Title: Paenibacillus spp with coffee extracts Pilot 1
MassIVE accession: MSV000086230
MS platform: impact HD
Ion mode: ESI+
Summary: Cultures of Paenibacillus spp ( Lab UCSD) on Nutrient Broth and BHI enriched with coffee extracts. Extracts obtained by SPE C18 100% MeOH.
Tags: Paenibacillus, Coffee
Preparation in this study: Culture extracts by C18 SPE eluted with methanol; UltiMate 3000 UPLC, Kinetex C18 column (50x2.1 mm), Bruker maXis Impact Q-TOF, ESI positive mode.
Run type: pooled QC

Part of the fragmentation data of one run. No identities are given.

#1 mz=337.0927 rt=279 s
98.937	48.4
116.962	14.5
133.033	35.2
134.965	16.6
139.004	13.6
256.947	15.7
274.962	32.5
292.969	38.0
308.074	100.0
309.079	17.2

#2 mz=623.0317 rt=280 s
289.926	6.7
331.941	12.2
351.946	7.4
393.962	21.4
413.968	13.8
415.964	13.0
455.982	19.4
457.978	6.3
475.989	21.1
477.984	34.2
540.003	100.0
541.006	9.2
558.014	28.8
623.031	82.4

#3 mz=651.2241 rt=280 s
336.108	100.0
337.093	74.6
338.098	19.3

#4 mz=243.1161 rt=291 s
98.022	7.5
98.937	100.0
102.930	3.9
116.951	40.3
120.046	6.8
124.055	3.3
134.964	22.1
139.969	4.9
152.977	8.3
153.036	5.5
154.044	12.0
157.983	3.1
243.116	7.6

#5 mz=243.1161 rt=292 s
98.021	4.7
98.937	100.0
99.941	5.8
102.932	3.9
116.951	40.1
120.045	10.1
124.052	5.1
134.964	18.0
139.971	3.5
152.977	4.3
153.035	3.8
154.043	9.9
243.114	11.3

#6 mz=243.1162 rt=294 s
98.020	4.9
98.938	100.0
116.951	44.4
120.047	15.9
124.055	5.6
134.964	15.0
139.969	3.6
154.043	7.9
172.086	3.9
243.119	3.4

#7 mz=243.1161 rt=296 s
70.019	4.3
71.908	3.0
98.022	3.5
98.937	100.0
116.951	39.6
120.046	7.6
124.054	7.6
134.965	23.8
152.979	5.6
154.044	13.3
155.053	3.8
172.086	4.4
243.113	3.0

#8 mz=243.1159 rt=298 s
98.021	7.9
98.937	100.0
116.951	38.9
120.045	20.2
124.053	7.2
134.965	27.9
152.980	3.6
154.044	9.9
158.968	3.4
172.086	5.3

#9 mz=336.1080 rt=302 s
98.939	2.6
104.955	19.1
308.075	6.4
336.108	100.0

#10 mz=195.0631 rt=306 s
83.019	10.1
109.003	4.5
110.035	27.6
123.008	19.6
138.034	100.0
139.037	7.3
154.043	4.0
195.062	21.0

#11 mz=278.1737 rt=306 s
91.016	57.2
105.033	58.5
117.035	65.4
155.057	47.5
178.051	39.7
179.058	31.8
191.060	100.0
192.066	31.1
203.063	55.8
204.071	32.3
205.077	61.0
218.087	90.5
233.110	76.2
278.173	33.8

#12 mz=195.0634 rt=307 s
70.021	6.1
83.020	9.3
98.021	5.0
109.002	5.6
110.035	27.8
111.019	3.5
123.009	25.2
138.035	100.0
139.038	4.4
154.045	6.2
195.063	19.9
